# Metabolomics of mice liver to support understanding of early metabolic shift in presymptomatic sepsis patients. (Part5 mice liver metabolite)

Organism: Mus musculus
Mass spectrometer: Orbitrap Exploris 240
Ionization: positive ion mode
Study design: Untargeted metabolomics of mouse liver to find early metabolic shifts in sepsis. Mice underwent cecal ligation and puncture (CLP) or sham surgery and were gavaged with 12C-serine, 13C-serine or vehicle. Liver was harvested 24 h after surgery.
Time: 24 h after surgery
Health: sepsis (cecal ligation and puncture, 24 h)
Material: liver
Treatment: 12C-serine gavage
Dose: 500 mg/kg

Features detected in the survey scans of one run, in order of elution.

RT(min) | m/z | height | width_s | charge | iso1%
12.75 | 193.122 | 7.1e4 | 16 | - | -
12.76 | 587.366 | 1.1e5 | 26 | - | -
12.76 | 491.309 | 8.9e4 | 13 | - | -
12.76 | 103.075 | 8.2e4 | 40 | - | -
12.76 | 127.075 | 7.7e4 | 19 | - | -
12.76 | 207.159 | 7.2e4 | 29 | - | -
12.76 | 143.070 | 7.0e4 | 33 | - | -
12.76 | 614.484 | 5.8e4 | 10 | - | -
12.78 | 625.587 | 7.7e4 | 9 | - | -
12.78 | 691.351 | 5.6e4 | 9 | - | -
12.79 | 285.221 | 1.2e5 | 7 | - | -
12.79 | 152.969 | 6.8e4 | 9 | - | -
12.79 | 103.050 | 6.7e4 | 9 | - | -
12.80 | 488.822 | 6.9e5 | 5 | - | -
12.80 | 507.793 | 4.8e5 | 3 | - | -
12.80 | 540.447 | 4.7e5 | 13 | 1 | 29
12.80 | 521.773 | 4.6e5 | 3 | - | -
12.80 | 481.818 | 2.2e5 | 3 | - | -
12.80 | 502.839 | 2.1e5 | 5 | - | -
12.80 | 181.987 | 1.6e5 | 9 | - | -
12.80 | 521.829 | 9.3e4 | 11 | - | -
12.80 | 84.044 | 9.3e4 | 72 | - | -
12.80 | 564.359 | 8.8e4 | 79 | - | -
12.80 | 258.214 | 8.2e4 | 43 | - | -
12.80 | 213.160 | 8.2e4 | 59 | - | -
12.80 | 804.489 | 7.6e4 | 11 | - | -
12.80 | 380.337 | 7.6e4 | 6 | - | -
12.80 | 287.269 | 7.3e4 | 9 | - | -
12.80 | 185.154 | 7.3e4 | 8 | - | -
12.80 | 760.463 | 7.0e4 | 6 | - | -
12.80 | 142.086 | 6.6e4 | 6 | - | -
12.80 | 174.962 | 6.5e4 | 9 | - | -
12.80 | 309.937 | 6.3e4 | 9 | - | -
12.80 | 237.148 | 6.0e4 | 8 | - | -
12.80 | 200.165 | 5.9e4 | 7 | - | -
12.81 | 177.956 | 6.8e4 | 12 | - | -
12.81 | 415.211 | 6.8e4 | 22 | - | -
12.81 | 431.777 | 6.7e4 | 13 | - | -
12.81 | 237.221 | 6.5e4 | 16 | - | -
12.83 | 347.125 | 7.6e4 | 14 | - | -
12.83 | 135.102 | 6.3e4 | 15 | - | -
12.83 | 154.123 | 5.9e4 | 3 | - | -
12.84 | 135.117 | 7.1e4 | 38 | - | -
12.84 | 472.780 | 6.5e4 | 20 | - | -
12.84 | 445.288 | 6.2e4 | 5 | - | -
12.85 | 494.173 | 8.7e4 | 4 | - | -
12.86 | 600.697 | 6.7e4 | 9 | - | -
12.86 | 246.178 | 6.1e4 | 11 | - | -
12.86 | 365.303 | 6.1e4 | 10 | - | -
12.87 | 496.421 | 4.2e5 | 14 | 1 | 30
12.87 | 139.112 | 7.7e4 | 57 | - | -
12.87 | 197.117 | 7.6e4 | 30 | - | -
12.87 | 565.855 | 7.3e4 | 11 | - | -
12.87 | 469.329 | 7.1e4 | 5 | - | -
12.87 | 670.233 | 7.0e4 | 7 | - | -
12.87 | 193.159 | 6.1e4 | 7 | - | -
12.87 | 279.232 | 5.9e4 | 7 | - | -
12.88 | 244.191 | 8.5e4 | 44 | - | -
12.88 | 445.120 | 8.2e4 | 5 | - | -
12.88 | 121.101 | 8.1e4 | 9 | - | -
12.88 | 278.246 | 7.3e4 | 7 | - | -
12.88 | 313.178 | 7.2e4 | 7 | - | -
12.88 | 337.272 | 6.4e4 | 7 | - | -
12.89 | 127.112 | 8.0e4 | 88 | - | -
12.89 | 716.552 | 6.5e4 | 3 | - | -
12.90 | 87.085 | 1.7e5 | 3 | - | -
12.90 | 684.297 | 7.1e4 | 7 | - | -
12.90 | 522.598 | 6.0e4 | 5 | - | -
12.91 | 452.395 | 3.7e5 | 13 | 1 | 27
12.91 | 304.261 | 3.1e5 | 6 | - | -
12.91 | 230.183 | 7.4e4 | 28 | - | -
12.91 | 199.133 | 6.6e4 | 25 | - | -
12.92 | 359.243 | 7.0e4 | 9 | - | -
12.92 | 313.310 | 6.3e4 | 3 | - | -
12.93 | 672.525 | 1.1e5 | 6 | - | -
12.93 | 291.195 | 7.1e4 | 35 | - | -
12.93 | 183.138 | 6.5e4 | 9 | - | -
12.95 | 137.096 | 6.7e4 | 5 | - | -
12.95 | 257.267 | 6.6e4 | 5 | - | -
12.95 | 551.345 | 6.5e4 | 5 | - | -
12.95 | 187.096 | 6.4e4 | 21 | - | -
12.95 | 123.055 | 6.0e4 | 6 | - | -
12.95 | 152.969 | 5.9e4 | 7 | - | -
12.96 | 408.368 | 1.5e5 | 14 | - | -
12.96 | 89.964 | 8.3e4 | 5 | - | -
12.96 | 183.174 | 7.0e4 | 50 | - | -
12.96 | 246.178 | 6.7e4 | 12 | - | -
12.96 | 246.862 | 6.6e4 | 14 | - | -
12.96 | 244.227 | 6.4e4 | 9 | - | -
12.97 | 315.134 | 7.0e4 | 10 | - | -
12.97 | 144.102 | 6.4e4 | 9 | - | -
12.97 | 320.920 | 5.8e4 | 9 | - | -
12.98 | 318.264 | 6.6e4 | 6 | - | -
12.98 | 521.829 | 6.5e4 | 8 | - | -
12.98 | 422.311 | 5.8e4 | 9 | - | -
12.98 | 215.070 | 5.8e4 | 6 | - | -
12.99 | 388.323 | 1.5e5 | 7 | - | -
12.99 | 337.932 | 8.3e4 | 5 | - | -
12.99 | 193.122 | 6.8e4 | 21 | - | -
12.99 | 684.203 | 6.7e4 | 14 | - | -
